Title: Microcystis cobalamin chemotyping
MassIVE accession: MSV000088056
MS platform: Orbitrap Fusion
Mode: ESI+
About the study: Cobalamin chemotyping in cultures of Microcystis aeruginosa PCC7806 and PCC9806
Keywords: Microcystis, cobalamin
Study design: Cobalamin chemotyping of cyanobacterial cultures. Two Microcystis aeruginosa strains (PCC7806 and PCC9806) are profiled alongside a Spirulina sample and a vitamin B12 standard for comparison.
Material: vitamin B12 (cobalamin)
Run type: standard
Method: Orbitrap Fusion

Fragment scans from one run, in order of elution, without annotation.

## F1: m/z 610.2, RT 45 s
```text
m/z 73.0 (I 7.8)
m/z 91.1 (I 18.5)
m/z 167.1 (I 12.0)
m/z 239.1 (I 34.1)
m/z 285.0 (I 23.1)
m/z 299.1 (I 27.6)
m/z 355.1 (I 100.0)
m/z 373.1 (I 7.4)
m/z 415.0 (I 7.7)
m/z 419.0 (I 8.4)
```

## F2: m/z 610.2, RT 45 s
```text
m/z 73.0 (I 8.2)
m/z 91.1 (I 19.4)
m/z 167.1 (I 11.7)
m/z 239.1 (I 33.8)
m/z 285.0 (I 25.1)
m/z 299.1 (I 28.0)
m/z 355.1 (I 100.0)
m/z 373.1 (I 8.6)
m/z 415.0 (I 9.8)
m/z 419.0 (I 8.8)
```

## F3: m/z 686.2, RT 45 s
```text
m/z 91.1 (I 54.1)
m/z 167.1 (I 33.2)
m/z 225.0 (I 38.5)
m/z 239.1 (I 44.4)
m/z 355.1 (I 47.2)
m/z 357.1 (I 45.0)
m/z 359.0 (I 83.7)
m/z 360.0 (I 55.0)
m/z 361.0 (I 100.0)
m/z 431.1 (I 76.1)
```

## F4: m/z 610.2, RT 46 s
```text
m/z 73.0 (I 7.9)
m/z 91.1 (I 20.6)
m/z 167.1 (I 13.5)
m/z 239.1 (I 34.0)
m/z 285.0 (I 23.5)
m/z 299.1 (I 28.8)
m/z 355.1 (I 100.0)
m/z 373.1 (I 8.0)
m/z 415.0 (I 7.1)
m/z 419.0 (I 8.0)
```

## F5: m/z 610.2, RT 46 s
```text
m/z 73.0 (I 6.9)
m/z 91.1 (I 20.5)
m/z 167.1 (I 12.3)
m/z 239.1 (I 32.7)
m/z 285.0 (I 22.7)
m/z 299.1 (I 28.9)
m/z 355.1 (I 100.0)
m/z 373.1 (I 8.5)
m/z 415.0 (I 6.9)
m/z 419.0 (I 9.4)
```

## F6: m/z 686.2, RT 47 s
```text
m/z 91.1 (I 60.6)
m/z 225.0 (I 30.7)
m/z 239.1 (I 52.4)
m/z 355.1 (I 38.3)
m/z 357.1 (I 50.8)
m/z 359.0 (I 91.6)
m/z 360.0 (I 50.4)
m/z 361.0 (I 100.0)
m/z 429.1 (I 32.1)
m/z 431.1 (I 66.4)
```

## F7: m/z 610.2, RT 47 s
```text
m/z 73.0 (I 8.7)
m/z 91.1 (I 20.7)
m/z 167.1 (I 12.0)
m/z 239.1 (I 33.2)
m/z 285.0 (I 22.3)
m/z 299.1 (I 28.3)
m/z 355.1 (I 100.0)
m/z 373.1 (I 8.9)
m/z 415.0 (I 7.2)
m/z 419.0 (I 7.9)
```

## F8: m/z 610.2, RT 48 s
```text
m/z 73.0 (I 6.9)
m/z 91.1 (I 20.5)
m/z 167.1 (I 12.0)
m/z 221.1 (I 6.1)
m/z 239.1 (I 31.9)
m/z 285.0 (I 21.7)
m/z 299.1 (I 26.5)
m/z 355.1 (I 100.0)
m/z 373.1 (I 9.0)
m/z 419.0 (I 10.1)
```

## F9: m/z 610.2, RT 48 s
```text
m/z 73.0 (I 7.3)
m/z 91.1 (I 20.6)
m/z 167.1 (I 10.8)
m/z 221.1 (I 6.6)
m/z 239.1 (I 33.2)
m/z 285.0 (I 22.7)
m/z 299.1 (I 27.8)
m/z 355.1 (I 100.0)
m/z 373.1 (I 7.3)
m/z 419.0 (I 8.6)
```

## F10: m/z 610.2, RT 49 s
```text
m/z 73.0 (I 7.3)
m/z 91.1 (I 18.0)
m/z 167.1 (I 11.5)
m/z 239.1 (I 30.0)
m/z 285.0 (I 20.8)
m/z 299.1 (I 23.9)
m/z 355.1 (I 100.0)
m/z 373.1 (I 7.3)
m/z 415.0 (I 6.5)
m/z 419.0 (I 7.5)
```

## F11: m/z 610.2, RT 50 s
```text
m/z 73.0 (I 7.6)
m/z 91.1 (I 19.5)
m/z 167.1 (I 10.4)
m/z 239.1 (I 32.3)
m/z 285.0 (I 21.9)
m/z 299.1 (I 28.5)
m/z 355.1 (I 100.0)
m/z 373.1 (I 8.8)
m/z 415.0 (I 7.1)
m/z 419.0 (I 9.1)
```

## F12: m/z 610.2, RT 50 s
```text
m/z 73.0 (I 7.0)
m/z 91.1 (I 18.6)
m/z 167.1 (I 11.2)
m/z 239.1 (I 35.2)
m/z 285.0 (I 24.6)
m/z 299.1 (I 26.8)
m/z 355.1 (I 100.0)
m/z 373.1 (I 7.9)
m/z 415.0 (I 7.4)
m/z 419.0 (I 8.3)
```

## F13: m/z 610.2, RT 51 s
```text
m/z 73.0 (I 6.3)
m/z 91.1 (I 20.6)
m/z 167.1 (I 11.6)
m/z 221.1 (I 6.2)
m/z 239.1 (I 32.3)
m/z 285.0 (I 21.3)
m/z 299.1 (I 25.0)
m/z 355.1 (I 100.0)
m/z 415.0 (I 6.4)
m/z 419.0 (I 8.1)
```

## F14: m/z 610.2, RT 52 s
```text
m/z 73.0 (I 6.5)
m/z 91.1 (I 18.7)
m/z 167.1 (I 12.5)
m/z 239.1 (I 29.6)
m/z 285.0 (I 19.9)
m/z 299.1 (I 26.1)
m/z 355.1 (I 100.0)
m/z 373.1 (I 7.0)
m/z 415.0 (I 5.6)
m/z 419.0 (I 8.7)
```

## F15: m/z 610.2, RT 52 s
```text
m/z 91.1 (I 16.7)
m/z 167.1 (I 12.4)
m/z 221.1 (I 7.0)
m/z 239.1 (I 33.9)
m/z 285.0 (I 20.2)
m/z 299.1 (I 26.3)
m/z 355.1 (I 100.0)
m/z 373.1 (I 6.9)
m/z 415.0 (I 6.0)
m/z 419.0 (I 8.8)
```

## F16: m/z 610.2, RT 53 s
```text
m/z 73.0 (I 6.3)
m/z 91.1 (I 20.7)
m/z 167.1 (I 11.4)
m/z 239.1 (I 32.1)
m/z 285.0 (I 22.5)
m/z 299.1 (I 27.6)
m/z 355.1 (I 100.0)
m/z 373.1 (I 8.5)
m/z 415.0 (I 7.4)
m/z 419.0 (I 7.8)
```

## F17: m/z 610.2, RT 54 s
```text
m/z 73.0 (I 7.8)
m/z 91.1 (I 18.4)
m/z 167.1 (I 13.3)
m/z 239.1 (I 32.4)
m/z 285.0 (I 23.7)
m/z 299.1 (I 25.5)
m/z 355.1 (I 100.0)
m/z 373.1 (I 7.4)
m/z 415.0 (I 7.5)
m/z 419.0 (I 9.8)
```

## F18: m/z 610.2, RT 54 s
```text
m/z 73.0 (I 6.4)
m/z 91.1 (I 17.6)
m/z 167.1 (I 13.1)
m/z 239.1 (I 31.1)
m/z 285.0 (I 21.7)
m/z 299.1 (I 24.8)
m/z 355.1 (I 100.0)
m/z 373.1 (I 8.2)
m/z 415.0 (I 5.0)
m/z 419.0 (I 9.4)
```

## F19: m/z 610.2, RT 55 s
```text
m/z 73.0 (I 8.1)
m/z 91.1 (I 19.0)
m/z 167.1 (I 12.1)
m/z 239.1 (I 33.2)
m/z 285.0 (I 21.6)
m/z 299.1 (I 27.9)
m/z 355.1 (I 100.0)
m/z 373.1 (I 8.6)
m/z 415.0 (I 7.8)
m/z 419.0 (I 9.6)
```

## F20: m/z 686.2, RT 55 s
```text
m/z 91.1 (I 71.3)
m/z 167.1 (I 39.9)
m/z 225.0 (I 35.7)
m/z 239.1 (I 57.9)
m/z 355.1 (I 55.1)
m/z 357.1 (I 45.2)
m/z 359.0 (I 91.8)
m/z 360.0 (I 45.6)
m/z 361.0 (I 100.0)
m/z 431.1 (I 88.3)
```

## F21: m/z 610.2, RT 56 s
```text
m/z 73.0 (I 8.1)
m/z 91.1 (I 20.0)
m/z 167.1 (I 10.9)
m/z 239.1 (I 33.7)
m/z 285.0 (I 22.2)
m/z 299.1 (I 26.7)
m/z 355.1 (I 100.0)
m/z 373.1 (I 8.7)
m/z 415.0 (I 8.3)
m/z 419.0 (I 8.3)
```

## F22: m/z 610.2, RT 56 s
```text
m/z 73.0 (I 5.8)
m/z 91.1 (I 19.9)
m/z 167.1 (I 9.4)
m/z 221.1 (I 6.4)
m/z 239.1 (I 32.1)
m/z 285.0 (I 18.8)
m/z 299.1 (I 24.0)
m/z 355.1 (I 100.0)
m/z 373.1 (I 8.9)
m/z 419.0 (I 9.3)
```

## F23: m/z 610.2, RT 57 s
```text
m/z 73.0 (I 7.2)
m/z 91.1 (I 21.5)
m/z 167.1 (I 11.1)
m/z 239.1 (I 28.3)
m/z 285.0 (I 23.3)
m/z 299.1 (I 26.1)
m/z 355.1 (I 100.0)
m/z 373.1 (I 7.3)
m/z 415.0 (I 6.6)
m/z 419.0 (I 8.9)
```

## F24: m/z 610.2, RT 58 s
```text
m/z 73.0 (I 7.8)
m/z 91.1 (I 18.8)
m/z 167.1 (I 11.3)
m/z 221.1 (I 6.3)
m/z 239.1 (I 31.2)
m/z 285.0 (I 19.7)
m/z 299.1 (I 27.2)
m/z 355.1 (I 100.0)
m/z 373.1 (I 8.4)
m/z 419.0 (I 7.9)
```

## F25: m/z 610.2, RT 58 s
```text
m/z 73.0 (I 7.4)
m/z 91.1 (I 20.3)
m/z 167.1 (I 11.9)
m/z 239.1 (I 34.1)
m/z 285.0 (I 23.6)
m/z 299.1 (I 29.1)
m/z 355.1 (I 100.0)
m/z 373.1 (I 7.5)
m/z 415.0 (I 7.6)
m/z 419.0 (I 12.1)
```

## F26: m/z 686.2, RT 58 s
```text
m/z 91.1 (I 53.2)
m/z 225.0 (I 32.4)
m/z 239.1 (I 39.6)
m/z 355.1 (I 40.1)
m/z 357.1 (I 50.5)
m/z 359.0 (I 74.3)
m/z 360.0 (I 47.1)
m/z 361.0 (I 100.0)
m/z 429.1 (I 39.1)
m/z 431.1 (I 60.7)
```

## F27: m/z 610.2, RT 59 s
```text
m/z 73.0 (I 6.8)
m/z 91.1 (I 21.2)
m/z 167.1 (I 11.6)
m/z 239.1 (I 30.8)
m/z 285.0 (I 20.1)
m/z 299.1 (I 27.7)
m/z 355.1 (I 100.0)
m/z 373.1 (I 6.3)
m/z 415.0 (I 7.4)
m/z 419.0 (I 8.2)
```

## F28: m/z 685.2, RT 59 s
```text
m/z 91.1 (I 44.0)
m/z 167.1 (I 29.4)
m/z 225.0 (I 25.6)
m/z 239.1 (I 36.0)
m/z 355.1 (I 36.8)
m/z 356.1 (I 47.2)
m/z 359.0 (I 100.0)
m/z 360.0 (I 84.3)
m/z 429.1 (I 38.8)
m/z 430.1 (I 60.2)
```

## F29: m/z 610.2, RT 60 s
```text
m/z 73.0 (I 7.0)
m/z 91.1 (I 21.1)
m/z 167.1 (I 11.3)
m/z 239.1 (I 33.4)
m/z 285.0 (I 18.9)
m/z 299.1 (I 26.1)
m/z 355.1 (I 100.0)
m/z 373.1 (I 7.4)
m/z 415.0 (I 7.4)
m/z 419.0 (I 8.4)
```

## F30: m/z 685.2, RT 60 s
```text
m/z 73.0 (I 26.1)
m/z 91.1 (I 54.0)
m/z 167.1 (I 32.7)
m/z 239.1 (I 46.5)
m/z 355.1 (I 51.0)
m/z 356.1 (I 47.1)
m/z 359.0 (I 92.6)
m/z 360.0 (I 100.0)
m/z 429.1 (I 40.9)
m/z 430.1 (I 80.3)
```

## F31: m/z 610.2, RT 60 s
```text
m/z 73.0 (I 7.1)
m/z 91.1 (I 22.0)
m/z 167.1 (I 9.7)
m/z 221.1 (I 6.7)
m/z 239.1 (I 29.8)
m/z 285.0 (I 20.9)
m/z 299.1 (I 24.8)
m/z 355.1 (I 100.0)
m/z 373.1 (I 6.8)
m/z 419.0 (I 11.0)
```

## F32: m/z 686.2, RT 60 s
```text
m/z 91.1 (I 54.9)
m/z 239.1 (I 40.4)
m/z 355.1 (I 32.4)
m/z 357.1 (I 49.0)
m/z 359.0 (I 82.8)
m/z 360.0 (I 47.5)
m/z 361.0 (I 100.0)
m/z 429.1 (I 30.1)
m/z 430.1 (I 27.9)
m/z 431.1 (I 77.5)
```

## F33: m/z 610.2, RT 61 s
```text
m/z 91.1 (I 17.5)
m/z 167.1 (I 12.9)
m/z 239.1 (I 34.1)
m/z 285.0 (I 23.7)
m/z 299.1 (I 23.5)
m/z 335.5 (I 10.1)
m/z 355.1 (I 100.0)
m/z 373.1 (I 8.5)
m/z 415.0 (I 8.3)
m/z 419.0 (I 11.6)
```

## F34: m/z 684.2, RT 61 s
```text
m/z 73.0 (I 12.2)
m/z 91.1 (I 34.0)
m/z 167.1 (I 19.7)
m/z 225.0 (I 23.6)
m/z 239.1 (I 39.8)
m/z 285.0 (I 16.0)
m/z 299.1 (I 16.1)
m/z 355.1 (I 48.5)
m/z 359.0 (I 100.0)
m/z 429.1 (I 62.1)
```

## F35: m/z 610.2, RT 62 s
```text
m/z 73.0 (I 7.2)
m/z 91.1 (I 17.9)
m/z 167.1 (I 10.9)
m/z 239.1 (I 29.5)
m/z 285.0 (I 22.0)
m/z 299.1 (I 26.6)
m/z 355.1 (I 100.0)
m/z 373.1 (I 7.2)
m/z 415.0 (I 6.4)
m/z 419.0 (I 7.6)
```

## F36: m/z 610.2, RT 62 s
```text
m/z 91.1 (I 22.3)
m/z 167.1 (I 13.5)
m/z 221.1 (I 9.1)
m/z 239.1 (I 32.8)
m/z 285.0 (I 19.1)
m/z 299.1 (I 25.6)
m/z 335.5 (I 9.0)
m/z 355.1 (I 100.0)
m/z 373.1 (I 11.5)
m/z 419.0 (I 10.3)
```

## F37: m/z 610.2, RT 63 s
```text
m/z 73.0 (I 6.7)
m/z 91.1 (I 20.7)
m/z 167.1 (I 9.0)
m/z 239.1 (I 31.8)
m/z 285.0 (I 18.5)
m/z 299.1 (I 26.5)
m/z 335.5 (I 6.4)
m/z 355.1 (I 100.0)
m/z 373.1 (I 7.1)
m/z 419.0 (I 8.4)
```

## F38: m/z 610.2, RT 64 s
```text
m/z 73.0 (I 9.0)
m/z 91.1 (I 22.5)
m/z 167.1 (I 11.4)
m/z 239.1 (I 34.2)
m/z 285.0 (I 18.3)
m/z 299.1 (I 25.7)
m/z 335.5 (I 8.0)
m/z 355.1 (I 100.0)
m/z 373.1 (I 7.3)
m/z 419.0 (I 9.9)
```

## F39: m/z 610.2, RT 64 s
```text
m/z 91.1 (I 18.5)
m/z 167.1 (I 11.5)
m/z 239.1 (I 34.6)
m/z 285.0 (I 23.0)
m/z 299.1 (I 22.0)
m/z 335.5 (I 6.7)
m/z 355.1 (I 100.0)
m/z 373.1 (I 8.4)
m/z 415.0 (I 7.4)
m/z 419.0 (I 7.6)
```

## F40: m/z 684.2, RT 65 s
```text
m/z 73.0 (I 12.4)
m/z 91.1 (I 30.6)
m/z 167.1 (I 20.4)
m/z 225.0 (I 21.6)
m/z 239.1 (I 40.1)
m/z 285.0 (I 16.1)
m/z 299.1 (I 19.4)
m/z 355.1 (I 52.0)
m/z 359.0 (I 100.0)
m/z 429.1 (I 68.1)
```

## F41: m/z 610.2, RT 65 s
```text
m/z 73.0 (I 7.3)
m/z 91.1 (I 17.3)
m/z 167.1 (I 11.0)
m/z 239.1 (I 30.5)
m/z 285.0 (I 19.9)
m/z 299.1 (I 24.7)
m/z 335.5 (I 6.7)
m/z 355.1 (I 100.0)
m/z 373.1 (I 6.7)
m/z 419.0 (I 8.3)
```

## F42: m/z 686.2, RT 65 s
```text
m/z 91.1 (I 69.1)
m/z 167.1 (I 41.0)
m/z 239.1 (I 53.2)
m/z 355.1 (I 47.7)
m/z 357.1 (I 51.4)
m/z 359.0 (I 83.3)
m/z 360.0 (I 47.9)
m/z 361.0 (I 100.0)
m/z 429.1 (I 35.7)
m/z 431.1 (I 84.0)
```

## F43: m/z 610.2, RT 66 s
```text
m/z 73.0 (I 7.2)
m/z 91.1 (I 17.7)
m/z 167.1 (I 12.2)
m/z 221.1 (I 6.5)
m/z 239.1 (I 32.1)
m/z 285.0 (I 21.3)
m/z 299.1 (I 29.4)
m/z 355.1 (I 100.0)
m/z 415.0 (I 6.6)
m/z 419.0 (I 9.5)
```

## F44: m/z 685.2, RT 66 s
```text
m/z 91.1 (I 46.6)
m/z 167.1 (I 33.2)
m/z 225.0 (I 28.4)
m/z 239.1 (I 53.2)
m/z 355.1 (I 48.3)
m/z 356.1 (I 51.5)
m/z 359.0 (I 99.3)
m/z 360.0 (I 100.0)
m/z 429.1 (I 37.3)
m/z 430.1 (I 80.6)
```

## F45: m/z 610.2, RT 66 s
```text
m/z 91.1 (I 17.7)
m/z 167.1 (I 13.7)
m/z 221.1 (I 7.8)
m/z 239.1 (I 31.8)
m/z 285.0 (I 23.0)
m/z 299.1 (I 29.2)
m/z 355.1 (I 100.0)
m/z 373.1 (I 9.2)
m/z 415.0 (I 8.2)
m/z 419.0 (I 9.6)
```

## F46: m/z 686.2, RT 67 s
```text
m/z 91.1 (I 77.5)
m/z 167.1 (I 35.8)
m/z 239.1 (I 46.2)
m/z 355.1 (I 52.1)
m/z 357.1 (I 47.3)
m/z 359.0 (I 100.0)
m/z 360.0 (I 61.1)
m/z 361.0 (I 98.6)
m/z 429.1 (I 38.1)
m/z 431.1 (I 82.7)
```

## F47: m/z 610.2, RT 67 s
```text
m/z 73.0 (I 8.0)
m/z 91.1 (I 19.4)
m/z 167.1 (I 10.5)
m/z 239.1 (I 34.8)
m/z 285.0 (I 24.0)
m/z 299.1 (I 27.8)
m/z 355.1 (I 100.0)
m/z 373.1 (I 8.1)
m/z 415.0 (I 7.5)
m/z 419.0 (I 8.1)
```

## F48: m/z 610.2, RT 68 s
```text
m/z 91.1 (I 22.2)
m/z 167.1 (I 12.7)
m/z 221.1 (I 6.5)
m/z 239.1 (I 32.5)
m/z 285.0 (I 22.6)
m/z 299.1 (I 23.7)
m/z 355.1 (I 100.0)
m/z 373.1 (I 8.1)
m/z 415.0 (I 7.4)
m/z 419.0 (I 8.6)
```

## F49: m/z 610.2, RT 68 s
```text
m/z 73.0 (I 8.3)
m/z 91.1 (I 18.6)
m/z 167.1 (I 12.4)
m/z 239.1 (I 30.3)
m/z 285.0 (I 22.0)
m/z 299.1 (I 28.8)
m/z 355.1 (I 100.0)
m/z 373.1 (I 10.8)
m/z 415.0 (I 6.3)
m/z 419.0 (I 9.7)
```

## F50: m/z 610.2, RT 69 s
```text
m/z 73.0 (I 6.0)
m/z 91.1 (I 18.7)
m/z 167.1 (I 12.7)
m/z 239.1 (I 29.3)
m/z 285.0 (I 23.8)
m/z 299.1 (I 25.2)
m/z 355.1 (I 100.0)
m/z 373.1 (I 7.1)
m/z 415.0 (I 7.4)
m/z 419.0 (I 9.5)
```

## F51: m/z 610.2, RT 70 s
```text
m/z 73.0 (I 6.9)
m/z 91.1 (I 20.3)
m/z 167.1 (I 11.2)
m/z 239.1 (I 31.7)
m/z 285.0 (I 20.4)
m/z 299.1 (I 31.1)
m/z 355.1 (I 100.0)
m/z 373.1 (I 5.9)
m/z 415.0 (I 7.8)
m/z 419.0 (I 8.9)
```

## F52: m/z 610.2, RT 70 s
```text
m/z 73.0 (I 6.8)
m/z 91.1 (I 17.1)
m/z 167.1 (I 8.2)
m/z 239.1 (I 27.2)
m/z 285.0 (I 22.0)
m/z 299.1 (I 26.0)
m/z 355.1 (I 100.0)
m/z 373.1 (I 6.5)
m/z 415.0 (I 9.8)
m/z 419.0 (I 8.2)
```

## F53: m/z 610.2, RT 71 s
```text
m/z 73.0 (I 6.4)
m/z 91.1 (I 19.6)
m/z 167.1 (I 11.8)
m/z 239.1 (I 30.5)
m/z 285.0 (I 19.3)
m/z 299.1 (I 24.7)
m/z 355.1 (I 100.0)
m/z 373.1 (I 7.4)
m/z 415.0 (I 7.0)
m/z 419.0 (I 9.3)
```

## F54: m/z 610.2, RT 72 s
```text
m/z 73.0 (I 8.4)
m/z 91.1 (I 20.4)
m/z 167.1 (I 11.8)
m/z 239.1 (I 31.4)
m/z 285.0 (I 21.2)
m/z 299.1 (I 30.2)
m/z 355.1 (I 100.0)
m/z 373.1 (I 9.1)
m/z 415.0 (I 7.6)
m/z 419.0 (I 9.2)
```

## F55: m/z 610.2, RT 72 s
```text
m/z 73.0 (I 7.0)
m/z 91.1 (I 16.1)
m/z 167.1 (I 11.8)
m/z 239.1 (I 30.0)
m/z 285.0 (I 22.1)
m/z 299.1 (I 26.8)
m/z 355.1 (I 100.0)
m/z 373.1 (I 8.1)
m/z 415.0 (I 7.2)
m/z 419.0 (I 7.2)
```

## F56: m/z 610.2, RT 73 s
```text
m/z 73.0 (I 7.2)
m/z 91.1 (I 17.8)
m/z 167.1 (I 11.7)
m/z 239.1 (I 33.2)
m/z 285.0 (I 23.4)
m/z 299.1 (I 25.1)
m/z 355.1 (I 100.0)
m/z 373.1 (I 7.2)
m/z 415.0 (I 7.9)
m/z 419.0 (I 9.7)
```

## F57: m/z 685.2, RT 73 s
```text
m/z 91.1 (I 52.9)
m/z 167.1 (I 28.5)
m/z 225.0 (I 26.2)
m/z 239.1 (I 47.8)
m/z 355.1 (I 43.7)
m/z 356.1 (I 46.7)
m/z 359.0 (I 97.8)
m/z 360.0 (I 100.0)
m/z 429.1 (I 37.2)
m/z 430.1 (I 69.7)
```

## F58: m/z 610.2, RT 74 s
```text
m/z 73.0 (I 6.8)
m/z 91.1 (I 20.3)
m/z 167.1 (I 10.1)
m/z 239.1 (I 30.0)
m/z 285.0 (I 17.3)
m/z 299.1 (I 23.7)
m/z 355.1 (I 100.0)
m/z 373.1 (I 9.0)
m/z 415.0 (I 6.7)
m/z 419.0 (I 9.0)
```

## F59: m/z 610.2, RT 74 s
```text
m/z 91.1 (I 18.3)
m/z 167.1 (I 9.8)
m/z 221.1 (I 5.9)
m/z 239.1 (I 34.8)
m/z 285.0 (I 22.9)
m/z 299.1 (I 26.0)
m/z 355.1 (I 100.0)
m/z 373.1 (I 8.6)
m/z 415.0 (I 8.1)
m/z 419.0 (I 8.4)
```

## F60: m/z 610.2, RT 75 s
```text
m/z 73.0 (I 7.0)
m/z 91.1 (I 19.0)
m/z 167.1 (I 13.1)
m/z 239.1 (I 33.1)
m/z 285.0 (I 19.4)
m/z 299.1 (I 26.6)
m/z 355.1 (I 100.0)
m/z 373.1 (I 9.2)
m/z 415.0 (I 7.9)
m/z 419.0 (I 9.7)
```
